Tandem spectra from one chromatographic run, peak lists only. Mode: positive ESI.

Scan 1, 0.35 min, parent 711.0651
strong: 336.033 / 338.030 | medium: 177.032 / 340.027 / 444.029 | weak: 179.029 / 181.026 / 283.032 / 285.029 / 287.026 / 389.032 / 391.029 / 393.026 / 442.032 / 446.026 / 495.031 / 497.029 / 499.025 / 551.028 / 552.027 / 605.025 / 658.024

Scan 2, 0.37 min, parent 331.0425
strong: 162.113 / 203.053 | medium: 144.102 / 166.952 / 202.966 / 249.055 | weak: 96.920 / 96.932 / 98.920 / 114.892 / 145.048 / 162.151 / 167.016 / 188.996 / 191.045 / 203.011 / 248.948 / 272.813

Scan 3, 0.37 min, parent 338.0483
strong: 162.112 / 203.052 | medium: 144.100 / 166.951 | weak: 96.932 / 114.896 / 128.950 / 132.080 / 144.111 / 151.001 / 162.050 / 202.963 / 202.972 / 202.994 / 214.839 / 249.059 / 261.074

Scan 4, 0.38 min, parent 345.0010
strong: 260.927 | medium: 98.918 / 162.112 / 203.051 / 262.925 | weak: 94.931 / 112.895 / 120.967 / 144.102 / 162.951 / 178.925 / 180.926 / 191.039 / 198.086 / 202.969 / 222.973 / 244.952 / 246.948 / 249.057 / 262.086 / 284.972 / 342.933

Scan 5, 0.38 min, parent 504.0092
strong: 260.926 | medium: 162.112 / 202.967 / 203.052 / 203.972 / 262.923 / 269.998 / 285.976 | weak: 136.942 / 138.950 / 180.922 / 186.993 / 187.997 / 191.040 / 262.985 / 284.973 / 338.113 / 342.932 / 344.926 / 367.979 / 367.999 / 368.195

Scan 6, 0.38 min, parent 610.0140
strong: 260.928 | medium: 136.939 / 202.969 / 203.052 / 203.974 / 262.924 / 285.974 / 342.930 | weak: 112.896 / 162.112 / 166.941 / 176.009 / 218.942 / 244.957 / 268.997 / 270.003 / 284.977 / 294.873 / 330.953 / 343.007 / 344.921 / 367.982

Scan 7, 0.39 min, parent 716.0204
strong: 260.927 | medium: 136.939 / 202.968 / 203.053 / 262.927 / 284.971 / 285.976 / 292.873 / 294.871 | weak: 162.111 / 203.972 / 208.013 / 218.943 / 234.915 / 270.001 / 300.947 / 316.920 / 340.073 / 342.927 / 368.006 / 532.815 / 538.877

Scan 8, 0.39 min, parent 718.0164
strong: 260.927 / 262.923 / 292.870 | medium: 136.939 / 202.969 / 203.972 / 218.942 / 234.918 / 278.897 / 284.971 / 285.973 / 300.945 / 316.916 / 332.893 / 342.927 / 344.927 / 372.015 / 448.981 / 480.930 / 556.851 / 562.928 / 594.870

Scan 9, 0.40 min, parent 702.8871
strong: 218.942 / 300.945 / 316.919 / 480.924 / 578.902 | medium: 234.917 / 236.913 / 276.900 / 318.919 / 382.947 / 398.924 / 400.921 / 440.907 / 482.924 / 496.895 / 498.895 / 538.886 / 580.897 / 678.875 / 702.886 | weak: 292.877 / 302.945

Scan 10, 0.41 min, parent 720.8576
strong: 300.946 / 316.919 / 480.924 / 578.901 / 580.898 | medium: 218.942 / 234.915 / 276.902 / 292.874 / 294.870 / 318.915 / 398.923 / 400.918 / 440.906 / 482.922 / 496.899 / 498.893 / 538.877 / 540.875 / 678.871 / 702.887 / 720.860

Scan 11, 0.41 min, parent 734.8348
strong: 292.873 / 300.947 / 316.918 / 480.925 / 578.899 / 678.874 / 702.886 / 720.855 / 734.836 | medium: 218.941 / 276.901 / 294.872 / 398.921 / 440.908 / 456.881 / 472.858 / 496.895 / 498.900 / 538.880 / 554.856 / 570.827 / 580.900

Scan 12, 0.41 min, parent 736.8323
strong: 292.873 / 300.944 / 316.920 / 456.876 / 480.923 / 578.899 / 734.832 / 736.835 | medium: 218.943 / 234.914 / 276.902 / 294.871 / 398.922 / 472.857 / 538.879 / 540.876 / 554.852 / 556.853 / 570.829 / 580.901 / 636.853 / 720.862

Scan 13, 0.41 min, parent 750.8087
strong: 292.875 / 316.919 | medium: 218.942 / 234.917 / 294.874 / 300.945 / 456.881 / 458.875 / 472.853 / 480.927 / 496.897 / 554.856 / 556.858 / 562.926 / 570.828 / 578.899 / 580.898 / 638.858 / 652.826 / 734.832 / 736.837 / 750.813

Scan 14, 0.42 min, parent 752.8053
strong: 292.874 / 316.919 | medium: 218.943 / 234.915 / 294.873 / 300.946 / 456.882 / 458.876 / 472.855 / 474.853 / 480.924 / 496.899 / 554.854 / 556.856 / 570.829 / 578.906 / 654.830 / 720.860 / 734.830 / 736.844 / 750.814 / 752.800

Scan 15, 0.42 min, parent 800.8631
strong: 292.874 / 294.872 / 316.918 / 456.879 / 472.856 / 554.857 / 750.808 | medium: 276.899 / 300.944 / 414.895 / 474.854 / 480.924 / 496.892 / 538.887 / 556.852 / 562.926 / 570.833 / 578.893 / 734.836 / 736.823 / 752.806 / 800.865

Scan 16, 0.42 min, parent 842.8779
strong: 292.874 / 300.944 / 316.918 / 842.882 | medium: 218.942 / 294.872 / 318.918 / 480.921 / 482.924 / 554.856 / 556.852 / 562.923 / 570.831 / 572.825 / 578.897 / 678.871 / 734.833 / 736.837 / 744.906 / 750.809 / 752.805 / 800.862

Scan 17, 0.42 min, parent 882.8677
strong: 300.944 / 316.918 / 842.876 | medium: 218.943 / 292.873 / 302.945 / 318.916 / 480.923 / 482.924 / 496.900 / 562.923 / 564.927 / 570.826 / 578.899 / 580.902 / 662.899 / 678.884 / 736.840 / 744.906 / 750.802 / 800.863 / 882.858

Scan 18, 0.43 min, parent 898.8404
strong: 300.944 / 316.920 / 842.882 / 898.833 | medium: 218.943 / 292.872 / 318.915 / 332.890 / 464.951 / 480.923 / 482.930 / 538.881 / 546.958 / 554.857 / 562.928 / 564.926 / 580.897 / 636.854 / 718.865 / 744.897 / 752.814 / 882.870

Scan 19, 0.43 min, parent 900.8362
strong: 292.872 / 480.920 / 842.883 / 898.844 / 900.837 | medium: 218.944 / 276.897 / 300.944 / 302.945 / 316.918 / 318.915 / 332.893 / 456.878 / 464.952 / 472.850 / 482.918 / 498.901 / 538.880 / 580.908 / 744.912 / 800.867 / 882.859

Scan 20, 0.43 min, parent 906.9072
strong: 300.947 / 316.920 / 464.955 / 480.926 / 554.857 / 562.927 / 842.878 / 906.904 | medium: 218.941 / 292.873 / 538.883 / 546.954 / 580.897 / 660.906 / 662.901 / 718.857 / 726.937 / 742.905 / 800.878 / 808.936 / 898.835 / 900.820

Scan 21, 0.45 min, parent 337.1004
strong: 136.939 / 138.937 / 218.940 | medium: 220.939 / 234.916 / 236.914 / 319.095 / 337.102 | weak: 112.897 / 140.936 / 172.898 / 176.875 / 236.935 / 274.908 / 318.917 / 335.146

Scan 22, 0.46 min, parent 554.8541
strong: 202.968 / 218.942 / 284.969 / 300.944 / 316.918 | medium: 136.940 / 234.916 / 319.094 / 332.894 / 337.104 / 366.973 / 382.946 / 398.921 / 464.949 / 496.896 / 546.948 | weak: 220.939 / 292.871 / 318.919 / 448.978 / 464.974 / 547.192

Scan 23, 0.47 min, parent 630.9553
strong: 136.941 / 138.938 / 176.877 / 218.943 / 234.916 / 300.946 / 316.916 / 546.951 | medium: 220.952 / 236.918 / 284.973 / 316.936 / 334.887 / 366.964 / 382.943 / 398.922 / 472.854 / 496.904 / 498.889 / 536.824 / 596.871 / 610.844

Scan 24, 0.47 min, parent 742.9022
strong: 425.128 / 464.953 | medium: 136.940 / 176.876 / 218.940 / 284.969 / 300.947 / 316.919 / 332.886 / 334.889 / 382.948 / 398.925 / 496.895 / 562.919 / 644.930 / 660.891 | weak: 160.900 / 202.967 / 472.865 / 480.922 / 555.321 / 660.902

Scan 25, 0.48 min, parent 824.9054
strong: 300.946 / 425.131 | medium: 136.942 / 218.944 / 234.915 / 284.977 / 316.923 / 332.899 / 398.920 / 464.952 / 480.924 / 546.965 / 562.927 / 742.854 | weak: 292.869 / 302.938 / 318.915 / 382.952 / 496.888 / 498.897 / 610.268 / 644.930

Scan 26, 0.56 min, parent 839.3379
strong: 453.165 | medium: 425.134 | weak: 521.307 / 839.336

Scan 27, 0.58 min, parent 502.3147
strong: 88.113 / 415.210 / 460.268 / 473.263 / 502.314 | medium: 437.190 | weak: 88.076 / 119.085 / 281.137 / 295.118 / 458.790 / 471.757 / 473.338

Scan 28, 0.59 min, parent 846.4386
strong: 415.209 / 432.235 | medium: 846.437 | weak: 119.086 / 135.080 / 281.138 / 295.116 / 397.199 / 413.887 / 430.857 / 502.313 / 579.348

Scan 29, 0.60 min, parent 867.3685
strong: 453.165 | medium: 454.554 / 454.720 / 867.365 | weak: 437.191 / 451.722 / 454.057 / 454.078 / 454.243 / 454.290 / 454.378 / 454.409 / 454.880 / 455.056 / 851.392

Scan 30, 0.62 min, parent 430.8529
strong: 119.084 / 120.088 / 135.078 / 417.217 | medium: 121.093 / 133.064 / 297.131 / 397.186 / 417.257 | weak: 55.055 / 115.058 / 117.069 / 134.063 / 136.082 / 279.137 / 283.144 / 397.232 / 399.219

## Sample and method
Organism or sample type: Homo sapiens
Sample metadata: material: plasma
Data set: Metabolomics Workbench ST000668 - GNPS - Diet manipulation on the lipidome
